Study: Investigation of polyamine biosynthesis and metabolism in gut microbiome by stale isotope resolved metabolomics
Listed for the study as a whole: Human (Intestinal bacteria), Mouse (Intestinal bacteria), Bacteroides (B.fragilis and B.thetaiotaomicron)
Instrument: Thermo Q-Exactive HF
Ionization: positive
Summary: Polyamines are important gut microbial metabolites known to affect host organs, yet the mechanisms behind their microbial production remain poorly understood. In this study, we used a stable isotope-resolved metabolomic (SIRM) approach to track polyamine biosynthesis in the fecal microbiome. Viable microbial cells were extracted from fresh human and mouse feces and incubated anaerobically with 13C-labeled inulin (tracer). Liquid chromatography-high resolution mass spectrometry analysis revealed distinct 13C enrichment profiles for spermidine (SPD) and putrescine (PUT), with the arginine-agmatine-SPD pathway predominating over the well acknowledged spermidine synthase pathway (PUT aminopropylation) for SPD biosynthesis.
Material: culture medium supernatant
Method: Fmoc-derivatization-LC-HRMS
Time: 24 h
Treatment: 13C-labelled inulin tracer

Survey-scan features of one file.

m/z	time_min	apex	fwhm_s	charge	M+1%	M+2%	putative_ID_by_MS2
102.1280	14.63	4.2e6	4	-	-	-
88.1125	14.68	3.6e6	2	-	-	-
130.1548	14.69	4.2e6	1	-	-	-
130.1539	14.73	4.1e6	8	-	-	-
102.1280	14.81	4.1e6	4	-	-	-
88.1125	14.81	3.7e6	3	-	-	-
130.1542	14.86	4.4e6	13	-	-	-
88.1125	14.89	3.8e6	2	-	-	-
130.1544	14.95	4.4e6	15	-	-	-
88.1125	15.00	3.4e6	5	-	-	-
102.1280	15.01	3.5e6	3	-	-	-
130.1545	15.04	3.9e6	10	-	-	-
102.1280	15.05	3.5e6	1	-	-	-
88.1125	15.06	3.6e6	5	-	-	-
102.1280	15.07	3.9e6	3	-	-	-
130.1590	15.09	5.1e8	2	1	8	-	C8H20N+
131.1623	15.11	4.3e7	1	-	-	-
130.1590	15.14	5.7e8	4	-	-	-	C8H20N+
102.1280	15.14	4.0e6	6	-	-	-
131.1623	15.22	4.4e7	1	-	-	-
130.1553	15.22	1.1e7	1	1	18	-
130.1543	15.22	4.5e6	4	-	-	-
88.1125	15.22	3.6e6	3	-	-	-
102.1280	15.26	4.0e6	2	-	-	-
130.1547	15.28	4.1e6	7	-	-	-
130.1590	15.31	5.5e8	11	-	-	-	C8H20N+
102.1280	15.31	4.2e6	4	-	-	-
88.1125	15.31	3.9e6	3	-	-	-
88.1125	15.33	3.4e6	3	-	-	-
102.1280	15.38	4.1e6	8	-	-	-
130.1590	15.41	5.5e8	5	-	-	-
130.1540	15.46	4.8e6	12	-	-	-
88.1125	15.51	3.5e6	3	-	-	-
102.1280	15.52	4.1e6	3	-	-	-
130.1590	15.53	5.2e8	4	-	-	-	C8H20N+
131.1623	15.55	4.7e7	1	1	0	-
88.1125	15.55	3.6e6	3	-	-	-
102.1280	15.57	4.6e6	6	-	-	-
88.1125	15.64	3.7e6	4	-	-	-
102.1280	15.66	3.7e6	3	-	-	-
130.1543	15.68	4.9e6	7	-	-	-
131.1623	15.70	4.4e7	1	-	-	-
130.1542	15.77	4.7e6	11	-	-	-
130.1543	15.77	4.0e6	9	-	-	-
130.1590	15.80	5.9e8	3	1	9	-
88.1125	15.80	3.9e6	2	-	-	-
88.1125	15.83	3.5e6	2	-	-	-
88.1125	15.86	3.4e6	3	-	-	-
130.1590	15.91	5.6e8	6	-	-	-	C8H20N+
102.1280	15.91	4.0e6	2	-	-	-
88.1125	15.92	3.4e6	3	-	-	-
131.1622	15.95	4.3e7	2	-	-	-
88.1125	15.96	3.2e6	1	-	-	-
102.1280	15.98	3.8e6	5	-	-	-
130.1590	16.00	5.2e8	5	-	-	-
88.1125	16.06	3.8e6	4	-	-	-
102.1280	16.08	4.6e6	4	-	-	-
130.1543	16.15	4.0e6	8	-	-	-
88.1125	16.15	3.8e6	7	-	-	-
130.1590	16.18	5.6e8	22	-	-	-	C8H20N+
102.1280	16.19	4.3e6	2	-	-	-
130.1544	16.21	4.0e6	8	-	-	-
88.1125	16.21	3.6e6	3	-	-	-
130.1541	16.23	4.6e6	8	-	-	-
130.1548	16.26	4.8e6	3	-	-	-
130.1542	16.28	4.3e6	6	-	-	-
88.1125	16.29	3.5e6	2	-	-	-
102.1280	16.30	5.0e6	4	-	-	-
88.1125	16.33	3.9e6	3	-	-	-
130.1641	16.34	4.4e6	40	-	-	-
102.1280	16.37	4.7e6	6	-	-	-
107.0494	16.38	3.5e6	3	-	-	-
130.1590	16.40	5.4e8	2	-	-	-	C8H20N+
99.5125	16.41	7.3e6	2	-	-	-
131.1623	16.42	4.6e7	1	-	-	-
107.0493	16.44	4.8e6	3	-	-	-
100.5106	16.44	4.3e6	2	-	-	-
130.1590	16.45	5.4e8	11	-	-	-	C8H20N+
88.1125	16.45	3.9e6	7	-	-	-
102.1280	16.45	4.8e6	3	-	-	-
108.5177	16.46	4.5e6	1	-	-	-
130.1543	16.48	4.6e6	7	-	-	-
101.0600	16.51	3.2e6	2	-	-	-
99.0807	16.52	4.9e6	9	-	-	-
131.1621	16.53	4.5e7	7	-	-	-
115.9642	16.53	1.2e7	10	1	3	41
99.5125	16.53	2.1e7	7	-	-	-
100.0121	16.53	5.9e6	4	-	-	-
130.1548	16.53	3.9e6	3	1	5	-
108.5177	16.54	7.7e6	6	1	2	6
100.5102	16.54	9.3e6	9	-	-	-
111.0204	16.54	7.8e6	9	-	-	-
100.0114	16.54	6.8e6	1	1	9	-
99.0807	16.54	5.0e6	1	-	-	-
102.1280	16.54	5.0e6	2	-	-	-
130.1631	16.54	3.4e6	5	-	-	-
139.9876	16.55	4.4e6	10	-	-	-
101.0600	16.58	4.0e6	2	-	-	-
108.5177	16.59	4.6e6	4	1	7	-
111.0204	16.59	6.5e6	3	-	-	-
